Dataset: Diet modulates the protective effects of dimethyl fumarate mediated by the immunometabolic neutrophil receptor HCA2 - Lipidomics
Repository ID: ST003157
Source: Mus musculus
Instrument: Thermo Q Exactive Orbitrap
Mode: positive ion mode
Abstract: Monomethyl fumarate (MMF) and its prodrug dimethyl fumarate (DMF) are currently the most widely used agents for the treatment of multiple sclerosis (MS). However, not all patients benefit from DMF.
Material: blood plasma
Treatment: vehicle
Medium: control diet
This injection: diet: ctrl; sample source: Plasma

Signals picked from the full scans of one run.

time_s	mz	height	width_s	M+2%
1408	983.935	2.5e5	9	32
1408	931.775	2.3e5	21	-
1408	810.602	2.1e5	7	-
1410	1179.102	2.0e5	11	-
1414	1115.073	3.7e5	10	33
1414	1049.025	2.3e5	11	32
1417	1141.088	3.4e5	17	35
1417	1089.057	3.0e5	13	30
1425	1129.088	5.0e5	11	32
1425	1134.044	2.4e5	10	32
1428	1103.073	3.7e5	11	30
1428	1181.119	2.2e5	11	40
1428	1160.059	2.2e5	14	36
1429	1155.104	5.2e5	14	33
1522	1501.421	2.9e5	10	66
1861	874.786	2.1e5	7	-
1963	549.543	2.2e5	868	-
2024	874.785	5.5e5	6	-
2024	876.800	4.2e5	6	21
2024	902.817	4.2e5	6	-
2024	900.802	3.7e5	6	-
2024	872.770	3.5e5	6	-
2024	898.787	3.1e5	6	-
2024	879.741	2.2e5	6	-
2117	577.574	1.9e5	862	-
2131	553.556	2.3e5	400	-
2163	493.480	2.9e5	874	-
2169	521.512	2.5e5	868	-
2176	608.616	3.3e5	400	-
2182	465.467	2.2e5	370	-
2184	524.522	4.7e5	436	-
2184	493.499	2.1e5	412	-
2188	580.585	3.9e5	394	-
2188	664.678	2.1e5	352	14
2189	552.553	5.5e5	431	-
2190	464.464	5.9e5	444	-
2190	520.527	2.8e5	382	-
2190	636.647	2.6e5	395	-
2192	492.496	5.7e5	400	-
2202	920.840	7.3e5	9	-
